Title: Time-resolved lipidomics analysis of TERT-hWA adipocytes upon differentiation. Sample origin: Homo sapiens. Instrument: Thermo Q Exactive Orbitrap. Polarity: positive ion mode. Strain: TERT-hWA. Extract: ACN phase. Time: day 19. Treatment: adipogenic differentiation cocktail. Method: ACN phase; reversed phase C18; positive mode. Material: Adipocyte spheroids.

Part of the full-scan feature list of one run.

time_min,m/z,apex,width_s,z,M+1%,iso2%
7.02,477.355,6.2e4,19,-,-,-
7.07,516.427,1.9e5,29,1,32,-
7.07,488.395,1.6e5,35,1,28,20
7.07,326.342,1.1e5,59,-,-,-
7.07,464.431,7.0e4,35,-,-,-
7.07,509.325,4.8e4,27,-,-,-
7.07,330.228,3.3e4,56,-,-,-
7.07,322.295,3.3e4,19,-,-,-
7.07,294.192,3.2e4,43,-,-,-
7.07,288.956,3.1e4,43,-,-,-
7.11,286.907,6.3e4,340,-,-,-
7.11,429.406,3.7e4,24,-,-,-
7.11,332.244,3.1e4,29,-,-,-
7.11,283.191,3.0e4,61,-,-,-
7.11,330.170,2.7e4,32,-,-,-
7.15,580.229,1.6e5,27,1,47,31
7.15,334.223,7.1e4,919,-,-,-
7.15,292.212,4.0e4,139,-,-,-
7.15,320.244,2.9e4,51,-,-,-
7.15,344.207,2.8e4,19,-,-,-
7.20,804.265,1.3e5,11,-,-,-
7.20,480.841,9.6e4,337,-,-,-
7.20,448.400,5.8e4,45,-,-,-
7.20,371.101,4.9e4,37,-,-,-
7.20,564.815,3.6e4,77,-,-,-
7.20,272.945,3.3e4,29,-,-,-
7.20,400.234,3.2e4,27,-,-,-
7.20,257.100,3.1e4,40,-,-,-
7.20,340.212,3.0e4,56,-,-,-
7.20,326.254,3.0e4,13,-,-,-
7.20,328.248,3.0e4,128,-,-,-
7.20,352.248,2.9e4,21,-,-,-
7.20,330.191,2.8e4,29,-,-,-
7.24,647.424,1.8e5,11,-,-,-
7.24,546.832,1.2e5,350,-,-,-
7.24,710.492,1.2e5,11,-,-,-
7.24,420.405,8.2e4,43,-,-,-
7.24,1187.681,6.1e4,11,-,-,-
7.24,698.792,5.4e4,366,-,-,-
7.24,337.235,2.9e4,37,-,-,-
7.29,1159.687,1.5e5,13,1,78,-
7.29,1138.758,8.7e4,11,1,66,-
7.29,1143.713,6.5e4,11,-,-,-
7.33,676.492,1.2e5,29,1,41,-
7.33,759.503,3.9e4,24,-,-,-
7.33,536.879,3.5e4,24,-,-,-
7.33,418.810,3.3e4,107,-,-,-
7.38,504.859,1.5e5,377,1,49,-
7.38,520.437,9.8e4,50,1,36,-
7.38,640.834,7.9e4,358,-,-,-
7.38,626.845,7.6e4,297,-,-,-
7.38,510.356,7.0e4,42,-,-,-
7.38,431.918,6.7e4,305,-,-,-
7.38,651.867,5.5e4,300,-,-,-
7.38,766.779,5.3e4,168,-,-,-
7.38,408.919,3.7e4,205,-,-,-
7.38,368.872,3.5e4,48,-,-,-
7.38,385.154,2.9e4,37,-,-,-
7.42,378.901,6.4e4,302,-,-,-
7.42,567.892,4.3e4,152,-,-,-
7.42,844.795,3.9e4,85,-,-,-
7.46,436.871,1.8e5,383,-,-,-
7.46,915.670,1.7e5,21,1,61,-
7.46,478.844,1.4e5,348,-,-,-
7.46,770.852,1.2e5,243,-,-,-
7.46,534.395,1.1e5,11,-,-,-
7.46,412.854,1.0e5,377,-,-,-
7.46,859.607,1.0e5,40,-,-,-
7.46,437.876,9.2e4,315,-,-,-
7.46,548.829,8.9e4,227,-,-,-
7.46,369.888,7.7e4,337,-,-,-
7.46,573.851,6.4e4,297,-,-,-
7.46,708.821,5.7e4,318,-,-,-
7.46,684.804,5.3e4,235,-,-,-
7.46,776.808,4.5e4,165,-,-,-
7.46,427.847,3.4e4,160,-,-,-
7.46,453.861,3.3e4,61,-,-,-
7.46,535.456,3.1e4,16,-,-,-
7.46,259.206,3.1e4,77,-,-,-
7.46,272.945,3.0e4,16,-,-,-
7.46,521.849,2.9e4,32,-,-,-
7.46,371.885,2.8e4,21,-,-,-
7.51,376.379,6.3e4,37,-,-,-
7.51,694.833,5.3e4,321,-,-,-
7.51,514.876,4.3e4,305,-,-,-
7.55,571.379,4.6e4,13,-,-,-
7.55,289.179,3.3e4,13,-,-,-
7.55,262.253,3.1e4,19,-,-,-
7.55,447.380,3.1e4,27,-,-,-
7.55,316.176,3.0e4,35,-,-,-
7.60,605.476,9.2e4,13,-,-,-
7.60,834.766,3.2e4,85,-,-,-
7.60,469.364,3.1e4,19,-,-,-
7.64,614.819,1.0e5,350,-,-,-
7.64,682.807,7.9e4,310,-,-,-
7.64,818.782,4.7e4,165,-,-,-
7.64,427.380,3.4e4,16,-,-,-
7.64,886.769,3.3e4,45,-,-,-
7.69,472.438,6.2e4,35,-,-,-
7.69,294.192,3.2e4,77,-,-,-
7.69,365.346,2.7e4,27,-,-,-
7.69,787.842,2.4e4,19,-,-,-
7.73,558.858,9.4e4,313,-,-,-
7.73,750.794,6.3e4,307,-,-,-
7.73,257.136,3.4e4,77,-,-,-
7.73,332.244,2.9e4,21,-,-,-
7.73,309.131,2.7e4,32,-,-,-
7.73,279.180,2.6e4,53,-,-,-
7.77,548.468,1.2e5,42,1,54,-
7.77,534.453,1.0e5,45,-,-,-
7.77,778.539,8.2e4,24,1,63,-
7.77,860.610,6.8e4,35,-,-,-
7.77,307.190,4.9e4,40,-,-,-
7.77,400.904,4.4e4,224,-,-,-
7.77,777.813,3.4e4,82,-,-,-
7.77,276.181,3.2e4,98,-,-,-
7.77,367.173,2.7e4,24,-,-,-
7.77,330.228,2.7e4,29,-,-,-
7.82,728.523,6.3e4,35,-,-,-
7.82,764.545,4.8e4,11,-,-,-
7.82,719.855,3.9e4,165,-,-,-
7.82,820.779,3.6e4,24,-,-,-
7.82,432.919,3.2e4,40,-,-,-
7.82,486.798,2.8e4,27,-,-,-
7.91,499.319,1.5e5,35,1,33,-
7.91,471.425,1.0e5,45,-,-,-
7.91,463.319,8.3e4,50,-,-,-
7.91,431.238,3.3e4,72,-,-,-
7.91,463.369,3.0e4,13,-,-,-
7.95,575.504,1.1e5,13,-,-,-
7.95,857.516,8.0e4,13,-,-,-
7.95,253.216,3.1e4,19,-,-,-
7.95,392.266,2.8e4,32,-,-,-
7.95,476.906,2.7e4,69,-,-,-
8.00,853.483,1.5e5,11,1,45,-
8.00,448.437,4.8e4,29,-,-,-
8.00,337.235,3.5e4,48,-,-,-
8.04,618.451,6.8e4,11,-,-,-
8.04,464.323,3.0e4,21,-,-,-
8.08,902.577,8.4e4,11,-,-,-
8.08,662.513,3.3e4,13,-,-,-
8.13,330.301,3.2e4,48,-,-,-
8.13,820.779,3.2e4,35,-,-,-
8.13,400.234,2.7e4,21,-,-,-
8.13,298.347,2.6e4,27,-,-,-
8.17,537.357,1.0e5,21,1,28,-
8.17,964.786,3.9e4,90,-,-,-
8.17,319.285,2.7e4,32,-,-,-
8.22,544.458,1.8e5,21,1,38,-
8.22,804.555,1.5e5,24,1,53,-
8.22,756.480,1.3e5,16,1,58,-
8.22,778.462,9.5e4,16,-,-,-
8.22,760.514,5.1e4,37,-,-,-
8.22,294.264,3.4e4,149,-,-,-
8.26,686.183,1.6e5,13,1,62,42
8.26,800.444,4.7e4,11,-,-,-
8.26,283.226,3.3e4,112,-,-,-
8.26,259.152,2.7e4,72,-,-,-
8.31,445.336,6.0e4,13,-,-,-
8.31,497.361,5.3e4,35,-,-,-
8.31,784.514,5.1e4,13,-,-,-
8.31,483.292,4.5e4,11,-,-,-
8.31,385.184,3.4e4,74,-,-,-
8.31,399.250,3.0e4,32,-,-,-
8.31,385.154,3.0e4,40,-,-,-
8.31,297.131,2.9e4,43,-,-,-
8.35,654.248,1.6e5,16,1,61,40
8.35,393.339,4.9e4,19,-,-,-
8.35,462.147,4.7e4,168,-,-,-
8.35,340.931,3.4e4,221,-,-,-
8.35,377.327,3.1e4,77,-,-,-
8.35,495.834,3.0e4,21,-,-,-
8.39,269.075,4.8e4,505,-,-,-
8.39,475.379,4.8e4,40,-,-,-
8.44,371.101,4.0e4,21,-,-,-
8.44,326.254,3.0e4,37,-,-,-
8.48,830.577,8.7e4,11,-,-,-
8.48,323.147,3.8e4,139,-,-,-
8.48,283.191,3.1e4,37,-,-,-
8.53,576.466,1.5e5,13,-,-,-
8.53,295.116,3.9e4,125,-,-,-
8.53,755.543,3.9e4,40,-,-,-
8.57,724.508,1.1e5,19,1,57,-
8.57,569.385,7.8e4,16,-,-,-
8.57,679.450,7.3e4,16,-,-,-
8.57,704.587,3.9e4,13,-,-,-
8.62,730.471,8.5e4,21,-,-,-
8.62,696.476,5.0e4,13,-,-,-
8.62,888.496,4.9e4,16,-,-,-
8.62,330.264,3.6e4,189,-,-,-
8.62,635.879,2.7e4,24,-,-,-
8.66,806.570,9.0e4,43,-,-,-
8.66,704.459,3.6e4,19,-,-,-
8.66,330.301,3.4e4,51,-,-,-
8.66,352.248,3.3e4,125,-,-,-
8.70,794.492,1.0e5,21,-,-,-
8.70,874.558,8.3e4,21,1,47,-
8.70,341.158,5.4e4,254,-,-,-
8.70,299.258,5.0e4,243,-,-,-
8.70,768.495,4.9e4,19,-,-,-
